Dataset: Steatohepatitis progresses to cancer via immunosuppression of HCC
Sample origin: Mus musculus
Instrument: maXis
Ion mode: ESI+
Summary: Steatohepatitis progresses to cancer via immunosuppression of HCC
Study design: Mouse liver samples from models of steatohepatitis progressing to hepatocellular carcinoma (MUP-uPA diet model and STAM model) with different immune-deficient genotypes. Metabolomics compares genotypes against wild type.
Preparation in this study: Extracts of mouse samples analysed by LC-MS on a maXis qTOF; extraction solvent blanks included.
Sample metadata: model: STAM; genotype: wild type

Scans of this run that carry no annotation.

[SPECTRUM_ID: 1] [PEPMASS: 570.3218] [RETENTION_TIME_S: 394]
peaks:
78.9325 [5] 99.0754 [3] 116.0728 [5] 144.0087 [4] 162.0801 [5]
162.1128 [100] 163.1140 [15] 226.0306 [4] 227.1051 [4] 263.1468 [3]
268.2050 [3] 316.6875 [4] 317.2305 [3] 332.2224 [3] 335.6945 [3]
342.1680 [3] 367.2016 [3] 374.1608 [4] 385.2371 [3] 387.1330 [3]
429.2373 [5] 440.2512 [4] 471.7808 [4] 489.3840 [3] 511.2445 [12]
512.2498 [5] 514.3228 [4] 515.3391 [4] 518.3474 [4] 531.3843 [4]
533.3651 [4] 551.0724 [4] 567.3054 [4] 567.3615 [4] 568.3262 [4]
570.3171 [31]

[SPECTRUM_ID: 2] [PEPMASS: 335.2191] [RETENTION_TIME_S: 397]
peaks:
80.1005 [6] 121.1034 [4] 121.9566 [2] 128.0543 [3] 141.0952 [5]
150.0598 [4] 167.1644 [3] 175.0732 [4] 183.0757 [5] 185.0932 [6]
193.0883 [4] 223.1395 [6] 231.1430 [4] 234.1972 [5] 241.1559 [4]
248.1577 [5] 256.0647 [2] 257.1590 [4] 282.1077 [2] 282.1581 [3]
287.1026 [3] 291.1768 [4] 291.2346 [3] 301.1322 [2] 301.2233 [3]
319.1768 [2] 326.7057 [6] 327.1802 [4] 330.1920 [4] 333.1695 [4]
335.2204 [100]

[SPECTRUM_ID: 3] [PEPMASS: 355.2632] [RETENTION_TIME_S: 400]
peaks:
81.0735 [22] 107.0868 [9] 115.0571 [7] 119.0894 [12] 121.0993 [7]
133.0991 [7] 135.0831 [15] 137.9482 [11] 147.1207 [9] 149.0948 [11]
161.1353 [9] 175.1576 [7] 177.1288 [8] 193.1215 [14] 199.1482 [13]
200.1142 [8] 202.9483 [11] 213.1704 [15] 227.1479 [7] 227.1758 [8]
233.1516 [10] 237.1574 [11] 239.1726 [7] 243.1010 [9] 247.1688 [9]
249.1411 [8] 261.1889 [7] 312.2483 [9] 317.1703 [7] 324.1859 [9]
331.0834 [9] 336.2539 [8] 337.2260 [13] 353.2681 [18] 353.2949 [11]
355.2610 [100]

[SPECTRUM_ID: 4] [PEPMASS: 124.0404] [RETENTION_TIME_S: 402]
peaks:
123.0570 [11] 123.0853 [5] 124.0403 [100] 124.0883 [22]

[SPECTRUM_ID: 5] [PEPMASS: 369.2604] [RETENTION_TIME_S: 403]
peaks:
85.0313 [16] 96.0924 [5] 107.0881 [5] 109.1027 [11] 129.0570 [6]
135.1152 [10] 136.1039 [6] 147.1048 [5] 149.1381 [6] 156.0886 [5]
166.1173 [5] 185.0806 [5] 187.1458 [5] 201.1402 [6] 237.1782 [5]
245.1572 [5] 247.1630 [5] 260.1379 [7] 266.0747 [6] 268.2647 [21]
275.1695 [5] 281.0649 [9] 293.2076 [13] 303.7021 [8] 307.2238 [5]
316.2285 [7] 321.1683 [5] 327.1034 [6] 339.2124 [7] 353.2383 [5]
354.2702 [9] 355.2204 [5] 355.2604 [28] 367.2473 [32] 367.3436 [5]
369.2595 [100]

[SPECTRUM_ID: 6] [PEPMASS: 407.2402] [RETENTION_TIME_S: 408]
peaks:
82.0745 [3] 123.1206 [3] 135.1190 [5] 145.1027 [3] 149.0593 [4]
149.0953 [6] 149.1304 [3] 163.1188 [4] 169.0594 [3] 175.1505 [3]
187.1188 [3] 187.1507 [4] 215.1786 [6] 227.1783 [5] 229.1526 [3]
246.7915 [4] 265.1423 [3] 265.2209 [5] 271.1740 [3] 289.2203 [3]
293.1864 [3] 297.1948 [3] 303.2070 [3] 336.1950 [3] 338.2152 [4]
357.2690 [10] 358.2778 [4] 361.1899 [5] 371.2601 [5] 372.9885 [3]
373.2741 [7] 375.2923 [7] 380.6941 [4] 391.2617 [4] 405.2482 [9]
407.2377 [100]

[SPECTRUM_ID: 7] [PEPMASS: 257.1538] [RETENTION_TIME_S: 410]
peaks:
81.0714 [9] 83.0891 [12] 93.0734 [16] 95.0882 [18] 107.0880 [10]
109.1034 [15] 146.1098 [8] 170.0796 [23] 171.0293 [13] 171.0818 [13]
177.0819 [22] 178.0955 [13] 180.0946 [8] 184.0900 [13] 189.1013 [16]
194.1183 [7] 197.1013 [21] 198.1150 [7] 216.1298 [18] 225.1338 [100]
228.1414 [9] 234.1374 [90] 235.1407 [16] 236.1275 [10] 237.1421 [15]
239.0941 [7] 243.1449 [17] 246.1489 [62] 248.1532 [7] 253.1164 [9]
255.1505 [15]

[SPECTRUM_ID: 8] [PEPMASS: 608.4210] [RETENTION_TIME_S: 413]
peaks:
121.1030 [3] 135.1186 [4] 149.1331 [4] 161.1312 [3] 175.1487 [3]
215.1744 [4] 221.1491 [4] 243.2101 [4] 247.1702 [3] 249.1865 [4]
357.2791 [84] 358.2817 [17] 359.2859 [3] 395.2236 [12] 403.2782 [3]
412.2780 [3] 412.7729 [3] 413.2355 [21] 414.2427 [6] 415.2426 [3]
429.2368 [5] 431.2466 [30] 432.2538 [7] 447.2373 [6] 449.2579 [39]
450.2589 [11] 465.2518 [3] 467.2686 [18] 468.2679 [4] 599.4182 [9]
599.9196 [5] 600.4155 [3] 608.4210 [100]

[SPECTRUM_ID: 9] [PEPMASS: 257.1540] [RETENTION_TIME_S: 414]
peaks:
79.0561 [7] 93.0689 [8] 95.0876 [14] 107.0873 [11] 119.0875 [8]
121.1046 [9] 144.0587 [9] 161.0682 [11] 170.0754 [21] 171.0811 [8]
172.0850 [9] 175.0869 [11] 177.0884 [8] 184.0973 [8] 185.1006 [7]
186.0935 [9] 193.1060 [9] 197.1031 [8] 203.0591 [12] 207.0984 [7]
207.1266 [7] 216.1286 [19] 225.1349 [100] 226.1376 [9] 228.1379 [10]
234.1370 [98] 237.1449 [25] 243.1435 [28] 246.1453 [61] 248.1463 [9]
255.1531 [9]

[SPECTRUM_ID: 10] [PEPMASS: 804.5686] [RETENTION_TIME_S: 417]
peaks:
329.2451 [5] 347.2546 [3] 357.2784 [46] 358.2806 [9] 375.2885 [3]
410.3227 [7] 411.2211 [4] 413.2663 [9] 415.2812 [100] 416.2849 [24]
431.2456 [8] 433.2909 [17] 434.2958 [4] 449.2549 [10] 467.2682 [3]
608.4207 [29] 608.9230 [27] 609.4249 [10]

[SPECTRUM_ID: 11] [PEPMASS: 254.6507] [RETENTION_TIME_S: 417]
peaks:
95.0875 [13] 96.0898 [6] 107.0873 [6] 109.1046 [13] 141.0042 [6]
147.0565 [7] 150.0648 [6] 157.0724 [7] 160.0831 [7] 170.0762 [13]
171.0794 [6] 180.0847 [7] 184.0999 [18] 194.1161 [7] 198.1068 [6]
199.0988 [6] 204.1050 [17] 207.1179 [25] 216.1286 [47] 225.0960 [6]
225.1333 [73] 228.1791 [6] 233.1269 [9] 234.1381 [100] 235.1324 [6]
235.1649 [6] 243.1160 [7] 246.1487 [13]

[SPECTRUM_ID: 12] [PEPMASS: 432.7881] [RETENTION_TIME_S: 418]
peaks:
109.0978 [5] 135.1172 [8] 145.1019 [5] 147.1184 [8] 181.1254 [6]
195.1424 [4] 215.1794 [7] 221.1540 [9] 229.1969 [5] 243.2089 [5]
247.1668 [7] 261.1878 [5] 275.1992 [5] 339.2740 [5] 357.2783 [100]
358.2824 [21] 394.2595 [6] 395.2229 [15] 396.2260 [7] 403.2666 [34]
403.7720 [11] 404.2729 [5] 412.2741 [96] 412.7783 [46] 413.2372 [47]
413.2729 [15] 414.2373 [14] 414.2773 [6] 421.2794 [70] 421.7802 [43]
422.2809 [9] 423.2791 [5] 430.2763 [5] 431.2084 [9] 431.2486 [79]
432.7881 [9]

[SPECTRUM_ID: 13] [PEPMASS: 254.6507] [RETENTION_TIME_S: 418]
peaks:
95.0869 [12] 97.1030 [6] 109.1053 [8] 135.1167 [8] 149.0985 [5]
149.1323 [7] 153.0282 [6] 158.0803 [5] 165.0720 [7] 175.1519 [8]
176.0853 [5] 177.0886 [24] 178.0921 [9] 193.0951 [5] 195.0696 [6]
203.0671 [7] 204.1177 [6] 206.1147 [10] 207.1172 [11] 216.1271 [10]
225.1319 [83] 231.0864 [8] 233.1222 [9] 233.7890 [6] 234.1389 [100]
243.0831 [8] 243.1398 [15] 246.1458 [22] 253.0986 [9]

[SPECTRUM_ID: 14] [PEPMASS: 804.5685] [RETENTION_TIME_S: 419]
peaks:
329.2459 [5] 347.2515 [4] 357.2799 [41] 358.2816 [10] 410.2654 [4]
410.3276 [6] 411.2184 [3] 413.2658 [16] 414.2691 [4] 415.2814 [100]
416.2849 [22] 417.2895 [3] 431.2478 [9] 433.2914 [18] 434.2951 [4]
449.2581 [7] 467.2666 [3] 608.4214 [28] 608.9214 [26] 609.4255 [13]

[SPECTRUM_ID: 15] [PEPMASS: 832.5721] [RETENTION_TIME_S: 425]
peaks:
202.1624 [3] 221.1525 [3] 268.2665 [6] 299.1880 [4] 299.2603 [39]
300.2597 [8] 357.2760 [10] 358.2912 [5] 379.2235 [6] 383.3085 [3]
401.3077 [7] 422.2653 [7] 437.1982 [15] 437.2615 [3] 438.1983 [4]
438.2801 [3] 440.2759 [100] 441.2802 [22] 443.2818 [4] 446.2394 [3]
447.2738 [4] 632.4178 [4] 829.5635 [5] 830.6209 [3]

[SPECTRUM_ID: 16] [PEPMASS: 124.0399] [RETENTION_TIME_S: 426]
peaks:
123.0561 [15] 123.0887 [6] 124.0410 [100] 124.0864 [39]

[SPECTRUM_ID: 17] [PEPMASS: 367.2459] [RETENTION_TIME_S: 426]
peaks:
97.9909 [3] 121.1024 [2] 131.0609 [3] 151.0737 [3] 155.1132 [4]
172.9427 [2] 178.0805 [4] 187.1443 [3] 191.1797 [3] 193.1210 [3]
203.1767 [3] 227.1805 [2] 229.2025 [3] 241.1435 [4] 268.1834 [6]
273.1742 [2] 276.2003 [3] 283.1826 [2] 288.3340 [6] 292.2357 [2]
313.2707 [3] 318.2828 [3] 319.2582 [2] 320.1898 [3] 329.2016 [2]
329.2464 [2] 331.2970 [3] 339.1989 [4] 348.3110 [3] 351.2444 [2]
361.2023 [3] 364.7138 [3] 365.1460 [3] 365.2259 [8] 365.2688 [4]
367.2439 [100]

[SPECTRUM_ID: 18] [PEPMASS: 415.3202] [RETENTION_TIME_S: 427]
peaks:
82.0727 [7] 84.0690 [11] 118.0904 [9] 119.0863 [26] 125.1012 [8]
145.0999 [15] 151.1094 [7] 161.1357 [16] 168.0891 [8] 200.0654 [9]
209.1512 [15] 215.1774 [11] 223.0561 [7] 225.1615 [10] 228.9811 [7]
242.2013 [8] 245.1898 [7] 255.2085 [10] 265.1916 [8] 269.1178 [7]
273.2167 [7] 290.2229 [8] 329.2488 [13] 332.2611 [8] 339.2335 [8]
357.2197 [9] 357.2766 [8] 358.2877 [20] 380.3036 [8] 383.2921 [8]
397.3092 [100] 398.3380 [9] 409.4417 [10] 413.2600 [13] 413.2997 [33]
415.3198 [81]

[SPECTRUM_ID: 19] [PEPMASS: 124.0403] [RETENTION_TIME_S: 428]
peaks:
80.0525 [10] 118.1104 [7] 124.0396 [100]

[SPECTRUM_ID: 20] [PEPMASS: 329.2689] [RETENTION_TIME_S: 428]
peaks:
79.0631 [13] 83.0878 [10] 93.0720 [8] 97.0646 [9] 99.0819 [8]
107.0885 [11] 131.0863 [11] 135.1217 [13] 136.1211 [10] 137.1303 [7]
139.0706 [9] 147.1206 [16] 183.0323 [10] 201.1661 [9] 220.0071 [16]
220.2121 [10] 237.1526 [13] 237.2189 [14] 249.1322 [9] 250.2437 [7]
251.1999 [7] 255.2249 [13] 257.1334 [11] 258.1022 [9] 265.1064 [8]
270.1638 [11] 283.1624 [13] 291.2345 [8] 293.2048 [7] 295.2348 [13]
299.2615 [8] 311.2581 [9] 312.2014 [7] 318.2016 [13] 319.1711 [10]
329.2733 [100]

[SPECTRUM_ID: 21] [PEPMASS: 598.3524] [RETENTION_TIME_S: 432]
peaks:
105.0431 [4] 121.1017 [4] 146.1183 [4] 149.1302 [4] 155.0826 [5]
161.1335 [4] 162.0172 [6] 162.1125 [100] 163.1174 [8] 164.1179 [8]
165.0913 [5] 173.0970 [4] 177.1645 [4] 199.0160 [4] 346.1119 [4]
351.1233 [4] 355.2257 [4] 357.2878 [5] 397.3243 [4] 413.6976 [4]
422.1949 [5] 467.6720 [4] 477.3377 [4] 502.2355 [5] 524.2323 [4]
539.2817 [9] 540.2719 [6] 558.3223 [5] 576.3073 [4] 578.4142 [7]
580.2975 [5] 595.3596 [5] 596.3322 [6] 596.3634 [5] 596.4390 [4]
598.3520 [79]

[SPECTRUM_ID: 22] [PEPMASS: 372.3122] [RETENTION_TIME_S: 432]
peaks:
85.0308 [38] 96.0865 [6] 109.1056 [8] 115.0517 [5] 115.0895 [6]
119.0854 [8] 133.1031 [7] 135.1190 [6] 144.1018 [9] 145.0166 [6]
147.1199 [7] 160.1193 [5] 161.1000 [5] 165.0877 [5] 181.1009 [6]
183.1457 [6] 185.9959 [5] 211.2077 [10] 215.0582 [5] 221.1521 [6]
245.0985 [5] 247.2343 [5] 264.2046 [5] 282.2253 [5] 310.9632 [6]
313.2375 [12] 321.2339 [5] 330.2060 [6] 351.1085 [6] 355.1989 [8]
355.2796 [5] 357.2187 [6] 357.2764 [25] 359.1949 [5] 370.2578 [55]
372.3092 [100]

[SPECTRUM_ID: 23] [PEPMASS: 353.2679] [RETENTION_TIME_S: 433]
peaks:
82.0745 [15] 93.0722 [30] 107.0509 [15] 111.0801 [12] 121.1069 [19]
123.0868 [12] 138.1365 [16] 139.1373 [13] 147.1162 [17] 149.1337 [19]
156.0961 [17] 159.1166 [13] 161.1342 [17] 162.0984 [13] 165.1370 [16]
179.9171 [19] 218.2001 [13] 221.1949 [12] 238.8609 [21] 261.1609 [13]
261.2191 [86] 272.9578 [15] 277.2197 [31] 279.2035 [14] 287.1743 [15]
287.2290 [14] 296.7993 [22] 329.6940 [14] 335.2389 [12] 335.3008 [26]
336.3123 [19] 343.6825 [18] 351.1978 [13] 351.2571 [58] 351.3300 [21]
353.2649 [100]

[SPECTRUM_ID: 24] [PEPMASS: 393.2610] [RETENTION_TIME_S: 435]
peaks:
92.0625 [4] 106.0753 [3] 149.0248 [6] 153.0367 [3] 159.1145 [3]
187.0743 [3] 191.1732 [2] 192.1167 [3] 199.0633 [3] 207.1394 [3]
209.1610 [3] 227.1780 [4] 231.2050 [3] 232.9125 [4] 233.9816 [3]
248.0815 [2] 249.1825 [3] 253.1418 [4] 263.2453 [5] 268.1476 [3]
270.0687 [7] 325.2664 [4] 332.1409 [4] 335.0513 [5] 341.2517 [3]
341.2975 [4] 367.9927 [2] 368.1911 [4] 371.2637 [3] 373.2937 [12]
375.2894 [3] 386.4527 [3] 391.1773 [7] 391.2437 [61] 391.3417 [7]
393.2614 [100]

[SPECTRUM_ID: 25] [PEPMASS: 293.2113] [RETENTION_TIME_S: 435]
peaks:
85.0642 [10] 99.0840 [7] 124.1135 [8] 125.0019 [22] 138.0962 [8]
139.0325 [7] 139.0496 [13] 141.1305 [17] 142.9994 [8] 147.1126 [9]
151.1114 [31] 152.1091 [11] 157.0931 [9] 161.1299 [9] 163.1105 [10]
164.9866 [9] 171.0300 [7] 177.1232 [13] 179.1106 [11] 189.0472 [9]
193.1638 [9] 194.0275 [16] 198.0469 [11] 204.1806 [7] 210.9657 [13]
215.0445 [11] 216.9741 [10] 227.1456 [14] 247.1738 [11] 251.0598 [10]
251.1473 [10] 277.1108 [9] 282.1754 [10] 285.0926 [9] 285.7894 [9]
293.2098 [100]

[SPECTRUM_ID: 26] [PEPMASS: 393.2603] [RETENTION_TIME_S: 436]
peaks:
133.0685 [3] 231.1736 [4] 256.1430 [4] 259.2161 [4] 356.2690 [4]
357.2843 [6] 376.2612 [5] 384.2317 [4] 391.2446 [100] 391.3440 [3]
393.2579 [51]

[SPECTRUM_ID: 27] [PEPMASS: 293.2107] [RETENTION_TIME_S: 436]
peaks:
79.0573 [11] 81.0357 [7] 104.1107 [21] 105.0709 [12] 118.9227 [9]
132.0825 [13] 137.1307 [10] 143.0845 [9] 147.1113 [9] 151.1128 [16]
156.0380 [15] 159.1191 [9] 165.1257 [8] 173.0638 [9] 179.0920 [11]
199.0319 [9] 208.1071 [13] 212.9852 [9] 218.0574 [15] 221.0098 [8]
240.1068 [18] 246.1416 [8] 251.1327 [14] 254.1223 [8] 261.1599 [10]
266.1578 [8] 269.1513 [13] 275.1956 [14] 276.2028 [8] 282.1725 [14]
284.1482 [15] 287.1549 [9] 293.2096 [100]

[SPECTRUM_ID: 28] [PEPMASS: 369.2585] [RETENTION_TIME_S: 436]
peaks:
79.0556 [4] 85.0687 [5] 99.0742 [3] 109.1030 [7] 119.0867 [8]
123.0797 [5] 130.0481 [4] 135.0845 [5] 137.1074 [4] 138.9349 [4]
141.1267 [6] 144.1006 [6] 151.1178 [8] 159.1056 [4] 163.1177 [8]
163.1503 [6] 172.1239 [4] 179.1474 [5] 199.1419 [8] 201.1218 [4]
217.0909 [5] 231.2077 [4] 235.1111 [6] 246.1363 [4] 277.2112 [10]
278.2856 [4] 278.9996 [4] 326.2113 [6] 349.2479 [4] 351.2503 [43]
351.2860 [5] 352.2726 [4] 361.2441 [5] 361.6631 [4] 367.2479 [100]
369.2573 [38]

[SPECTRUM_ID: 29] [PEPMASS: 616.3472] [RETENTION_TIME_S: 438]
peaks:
87.0596 [5] 97.0279 [6] 109.1005 [6] 127.0389 [10] 136.0792 [7]
144.0747 [5] 186.0844 [5] 208.0025 [5] 209.1434 [6] 225.0146 [6]
235.1326 [6] 235.1698 [6] 243.0282 [8] 255.0963 [7] 282.2816 [6]
286.0684 [70] 287.0698 [9] 293.2119 [9] 304.2352 [6] 306.1050 [7]
313.2669 [7] 338.2467 [7] 362.1700 [6] 377.1410 [9] 411.2391 [6]
412.1770 [6] 476.8217 [6] 557.7398 [7] 595.3319 [12] 596.3235 [5]
598.3386 [10] 599.3811 [6] 613.3123 [7] 613.3486 [10] 613.5999 [8]
616.3535 [100]

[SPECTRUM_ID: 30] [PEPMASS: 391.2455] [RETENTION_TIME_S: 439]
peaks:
97.0637 [1] 99.0826 [1] 119.0855 [2] 123.1180 [1] 125.1333 [1]
141.0919 [1] 161.0021 [1] 165.0280 [1] 167.0832 [1] 169.0991 [1]
187.1119 [1] 202.1727 [1] 207.0302 [1] 234.2168 [1] 235.1294 [1]
241.1608 [1] 250.0841 [1] 253.1571 [1] 259.1687 [1] 262.2354 [1]
263.2433 [1] 277.1729 [2] 315.1974 [1] 325.1147 [1] 331.1709 [1]
335.1681 [1] 353.0193 [1] 355.2216 [1] 357.1197 [1] 359.6861 [1]
371.2657 [2] 372.1828 [1] 374.2686 [1] 389.2344 [1] 389.4549 [1]
391.2437 [100]

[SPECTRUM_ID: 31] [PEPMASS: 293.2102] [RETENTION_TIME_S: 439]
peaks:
81.0360 [7] 119.0017 [5] 121.0638 [5] 129.1003 [5] 135.0826 [6]
135.1128 [9] 142.1594 [5] 151.1161 [10] 152.0800 [6] 172.9521 [8]
177.1219 [7] 180.9979 [5] 201.0398 [5] 208.1768 [5] 211.0746 [8]
215.1410 [6] 215.1695 [5] 223.1309 [5] 228.1642 [4] 235.0623 [6]
250.1341 [11] 254.1440 [10] 255.2238 [8] 258.0451 [7] 260.1379 [9]
262.1505 [8] 263.1434 [7] 266.1741 [5] 268.9921 [10] 270.1375 [10]
273.1220 [6] 275.1978 [10] 279.1039 [7] 283.1599 [7] 291.1721 [10]
293.2083 [100]

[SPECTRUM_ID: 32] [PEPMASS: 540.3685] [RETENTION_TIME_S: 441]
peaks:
104.1089 [25] 120.0826 [16] 124.9987 [8] 131.0878 [8] 133.1023 [9]
149.1321 [9] 162.1124 [6] 166.0851 [21] 167.0894 [7] 177.1654 [8]
184.0722 [44] 215.1208 [6] 228.1169 [7] 248.1289 [9] 249.1844 [8]
251.8172 [7] 267.1904 [7] 321.2565 [8] 339.2677 [14] 343.1766 [8]
378.6848 [8] 483.1963 [8] 483.2486 [35] 484.2503 [7] 498.7318 [8]
502.3293 [9] 504.3474 [100] 505.3499 [17] 506.3530 [7] 520.3344 [9]
522.3557 [30] 523.3492 [6] 524.3433 [8] 526.3302 [6] 538.3350 [13]
540.3625 [27]

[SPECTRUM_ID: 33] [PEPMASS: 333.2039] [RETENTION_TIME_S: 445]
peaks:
113.0981 [7] 149.0618 [13] 154.9408 [10] 201.1227 [15] 209.0196 [8]
229.0365 [12] 231.1391 [9] 237.2235 [8] 249.0558 [9] 250.0261 [9]
267.9730 [9] 268.1690 [17] 270.9814 [5] 271.1860 [6] 273.1425 [6]
273.1727 [11] 276.1585 [8] 279.2343 [18] 280.1107 [10] 285.2323 [5]
286.0706 [6] 308.3162 [8] 315.2032 [6] 315.2471 [10] 317.2131 [6]
324.2070 [23] 325.2077 [5] 331.2146 [13] 331.2725 [9] 333.2014 [100]

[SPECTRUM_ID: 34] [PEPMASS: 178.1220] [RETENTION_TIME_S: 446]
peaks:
91.0531 [14] 119.0467 [10] 120.0551 [9] 149.0154 [10] 154.9411 [7]
178.1211 [100]

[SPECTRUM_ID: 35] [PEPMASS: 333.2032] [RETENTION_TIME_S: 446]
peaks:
111.1190 [5] 125.0988 [9] 130.0635 [6] 136.9320 [13] 137.0407 [4]
149.9951 [5] 177.1043 [7] 178.0109 [3] 186.1314 [5] 217.0757 [7]
220.1569 [6] 221.1754 [6] 228.1010 [7] 239.2002 [5] 247.0703 [6]
290.1610 [10] 291.0735 [6] 297.2408 [6] 301.1162 [7] 306.2016 [8]
306.6744 [10] 315.2097 [7] 331.1574 [5] 333.2032 [100]

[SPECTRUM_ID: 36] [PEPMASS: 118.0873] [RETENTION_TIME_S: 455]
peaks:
113.0294 [17] 118.0861 [100]

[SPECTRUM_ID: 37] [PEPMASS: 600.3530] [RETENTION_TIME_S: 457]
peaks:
86.0980 [6] 122.0589 [29] 123.0605 [12] 124.0772 [5] 140.0697 [16]
141.0734 [7] 152.0704 [16] 170.0827 [9] 173.0826 [7] 184.0741 [8]
188.0612 [7] 188.0923 [58] 202.0295 [12] 206.0992 [8] 220.0354 [26]
221.0400 [10] 276.0629 [34] 277.0675 [6] 277.2618 [5] 306.0656 [6]
313.2682 [5] 438.3018 [9] 439.3032 [7] 472.6751 [5] 498.2982 [6]
516.3051 [95] 517.3118 [22] 518.3318 [6] 544.2891 [7] 546.3209 [19]
564.3287 [31] 565.3372 [11] 582.3364 [24] 583.3284 [8] 597.4325 [6]
600.3483 [100]

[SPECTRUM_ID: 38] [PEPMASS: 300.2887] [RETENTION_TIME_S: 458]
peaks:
79.0597 [9] 81.0727 [8] 95.0491 [9] 95.0770 [9] 100.0784 [12]
105.0715 [8] 110.0727 [9] 120.0971 [9] 123.1216 [11] 131.0856 [8]
137.1364 [7] 138.0266 [8] 148.1222 [7] 159.0558 [14] 174.9097 [7]
175.1136 [7] 199.0694 [6] 200.0082 [7] 212.2367 [13] 213.9659 [7]
225.9805 [8] 230.1452 [8] 239.0249 [7] 254.2868 [9] 258.2711 [6]
260.1674 [11] 264.2724 [7] 270.2799 [15] 271.0922 [7] 271.2800 [18]
278.1756 [10] 282.2814 [10] 283.1532 [10] 289.1616 [9] 297.1056 [6]
300.2869 [100]

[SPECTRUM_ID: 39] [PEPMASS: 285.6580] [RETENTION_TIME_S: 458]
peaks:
83.0854 [76] 112.9890 [34] 136.9327 [50] 158.9279 [47] 184.0528 [40]
184.0716 [48] 190.9656 [43] 199.0251 [47] 203.1105 [40] 222.0295 [45]
227.0884 [52] 228.9759 [78] 240.0957 [71] 243.7502 [48] 255.1257 [55]
255.7999 [84] 256.1321 [100] 259.0761 [48] 265.1284 [45] 266.2581 [45]
266.8191 [55] 267.1536 [57] 267.9066 [72] 274.8293 [50] 275.1340 [40]
276.1443 [36] 276.9254 [36] 279.1535 [43]

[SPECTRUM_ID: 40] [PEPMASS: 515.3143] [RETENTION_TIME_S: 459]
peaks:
86.0978 [11] 104.1077 [67] 105.1073 [4] 146.9819 [20] 180.9602 [5]
184.0778 [6] 198.9664 [4] 313.2754 [15] 459.2470 [100] 460.2495 [13]
475.2132 [3] 478.3270 [6] 513.3460 [4] 513.4102 [3] 515.3154 [60]
